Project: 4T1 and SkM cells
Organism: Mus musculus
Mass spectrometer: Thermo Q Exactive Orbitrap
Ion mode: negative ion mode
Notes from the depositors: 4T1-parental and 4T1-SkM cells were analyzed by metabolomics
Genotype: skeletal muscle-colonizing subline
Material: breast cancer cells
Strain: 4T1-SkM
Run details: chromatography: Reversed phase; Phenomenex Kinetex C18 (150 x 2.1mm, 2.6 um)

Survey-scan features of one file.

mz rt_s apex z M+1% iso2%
166.015 193 5.7e3 - - -
167.035 193 5.3e3 - - -
128.012 193 4.9e3 - - -
230.986 193 3.1e3 - - -
184.915 193 2.8e3 - - -
145.051 194 6.7e4 - - -
133.051 194 5.9e4 - - -
91.029 194 4.4e4 - - -
122.035 194 3.4e4 - - -
118.040 194 3.3e4 - - -
117.019 194 2.5e4 - - -
186.078 194 2.1e4 - - -
95.024 194 1.7e4 - - -
136.050 194 1.7e4 - - -
184.062 194 1.3e4 - - -
82.040 194 1.1e4 - - -
135.030 194 1.0e4 - - -
164.034 194 2.8e3 - - -
300.099 195 3.7e3 - - -
279.233 195 3.4e3 - - -
153.021 195 3.0e3 - - -
267.233 195 3.0e3 - - -
248.973 195 2.8e3 - - -
404.292 195 2.5e3 - - -
125.899 195 9.8e3 - - -
588.341 195 8.3e3 - - -
793.580 195 2.7e3 - - -
451.325 196 2.3e4 1 29 -
474.387 196 1.2e4 - - -
295.264 196 5.6e3 - - -
145.032 196 5.6e3 - - -
780.573 196 4.5e3 - - -
223.020 196 4.5e3 - - -
239.059 196 4.3e3 - - -
535.350 196 3.3e3 - - -
276.053 196 4.6e3 - - -
127.050 196 2.1e3 - - -
595.422 197 4.1e3 - - -
125.899 197 7.8e3 - - -
154.946 197 4.1e3 - - -
90.008 198 7.1e4 - - -
108.019 198 4.6e4 - - -
116.024 198 3.5e4 - - -
104.024 198 2.9e4 - - -
93.008 198 2.7e4 - - -
117.019 198 2.2e4 - - -
102.008 198 1.4e4 - - -
82.028 198 1.3e4 - - -
105.044 198 1.1e4 - - -
107.011 198 1.0e4 - - -
65.997 198 9.8e3 - - -
80.000 198 9.7e3 - - -
97.003 198 9.4e3 - - -
106.003 198 7.4e3 - - -
158.911 198 4.7e3 - - -
114.009 198 3.5e3 - - -
158.071 198 3.4e3 - - -
462.350 198 2.7e3 - - -
144.019 198 1.4e4 - - -
94.003 198 1.2e4 - - -
255.088 198 1.0e4 - - -
108.038 198 6.8e3 - - -
123.019 198 6.1e3 - - -
67.029 198 4.9e3 - - -
209.058 198 4.8e3 - - -
160.025 198 4.6e3 - - -
571.326 198 4.4e3 - - -
109.003 198 4.2e3 - - -
79.029 198 4.2e3 - - -
152.046 198 4.1e3 - - -
185.154 198 4.0e3 - - -
412.171 198 2.6e3 - - -
175.062 199 1.1e4 - - -
128.012 199 9.9e3 - - -
129.031 199 6.0e3 - - -
157.015 199 5.7e3 - - -
172.025 199 4.8e3 - - -
169.015 199 4.6e3 - - -
162.078 199 6.9e3 - - -
239.105 199 5.7e3 - - -
190.073 199 5.2e3 - - -
820.599 199 4.5e3 - - -
325.184 200 6.8e4 - - -
339.200 200 4.0e4 - - -
297.153 200 3.2e4 1 21 -
533.352 200 2.3e4 - - -
485.271 200 5.8e3 - - -
159.102 200 4.2e3 - - -
831.595 200 3.8e3 - - -
287.080 200 3.7e3 - - -
137.966 200 3.6e3 - - -
187.097 200 3.5e3 - - -
157.025 200 3.4e3 - - -
199.037 200 2.8e3 - - -
180.033 200 4.8e4 - - -
99.924 200 1.5e4 - - -
172.957 200 1.4e4 - - -
161.082 200 1.4e4 - - -
107.037 200 1.3e4 - - -
199.073 200 1.1e4 - - -
125.899 200 1.1e4 - - -
196.024 200 1.0e4 - - -
589.337 200 8.5e3 - - -
701.542 200 7.9e3 1 36 -
129.032 200 5.6e3 - - -
300.100 200 5.0e3 - - -
221.067 200 4.6e3 - - -
522.392 200 4.5e3 - - -
166.015 200 4.4e3 - - -
93.000 200 4.4e3 - - -
183.030 200 4.2e3 - - -
273.075 200 4.0e3 - - -
264.100 200 3.9e3 - - -
209.004 200 3.8e3 - - -
177.041 200 3.5e3 - - -
166.061 200 3.3e3 - - -
90.026 200 3.2e3 - - -
426.186 200 3.1e3 - - -
756.528 200 3.1e3 - - -
765.555 200 3.0e3 - - -
129.975 200 2.8e3 - - -
595.373 201 4.3e3 - - -
163.025 202 6.7e3 - - -
513.358 202 4.6e3 - - -
227.068 202 3.1e3 - - -
198.931 202 5.3e3 - - -
115.014 202 4.1e3 - - -
128.003 202 3.8e3 - - -
256.846 202 3.5e3 - - -
78.917 202 3.4e3 - - -
90.008 203 7.8e4 - - -
93.008 203 3.2e4 - - -
118.003 203 1.4e4 - - -
100.003 203 3.0e3 - - -
171.019 203 3.1e3 - - -
136.947 204 5.3e3 - - -
445.372 204 1.0e5 1 26 -
319.241 204 8.0e4 1 17 31
567.536 204 5.5e4 1 36 -
757.657 204 4.5e4 1 51 21
341.223 204 3.6e4 1 19 30
351.252 204 3.6e4 1 18 -
265.148 204 2.6e4 - - -
589.469 204 1.9e4 1 47 -
326.188 204 1.7e4 - - -
99.924 204 1.6e4 - - -
523.349 204 1.4e4 - - -
345.282 204 9.6e3 - - -
925.844 204 6.3e3 - - -
181.036 204 4.0e3 - - -
221.082 204 3.9e3 - - -
138.940 204 2.9e3 - - -
343.286 205 1.3e4 - - -
139.937 205 8.6e3 - - -
133.059 205 4.1e3 - - -
119.060 205 3.7e3 - - -
147.030 205 3.9e4 - - -
124.014 205 1.8e4 - - -
184.937 205 4.6e3 - - -
591.321 205 3.9e3 - - -
116.962 205 3.0e3 - - -
137.939 206 6.8e4 - - -
130.027 206 1.6e4 - - -
167.035 206 1.1e4 - - -
140.024 206 9.4e3 - - -
639.576 206 8.9e3 - - -
164.046 206 8.4e3 - - -
144.030 206 7.6e3 - - -
95.975 206 7.3e3 - - -
131.043 206 6.9e3 - - -
184.026 206 6.8e3 - - -
198.041 206 6.4e3 - - -
123.030 206 6.4e3 - - -
405.267 206 6.4e3 - - -
221.058 206 6.3e3 - - -
185.057 206 6.1e3 - - -
194.048 206 5.8e3 - - -
345.257 206 4.7e3 - - -
355.286 206 4.5e3 - - -
212.057 206 4.5e3 - - -
169.015 206 4.5e3 - - -
131.011 206 4.3e3 - - -
311.169 206 8.4e4 - - -
236.096 206 1.7e4 - - -
110.974 206 1.1e4 - - -
340.203 206 8.5e3 - - -
145.031 206 2.9e3 - - -
138.066 207 1.3e4 - - -
97.003 207 7.4e3 - - -
85.003 207 4.7e3 - - -
111.007 207 3.1e3 - - -
92.024 207 1.0e5 - - -
90.008 207 7.5e4 - - -
91.029 207 4.2e4 - - -
109.039 207 3.9e4 - - -
108.019 207 2.8e4 - - -
65.013 207 1.8e4 - - -
82.028 207 1.5e4 - - -
82.040 207 1.3e4 - - -
94.003 207 1.1e4 - - -
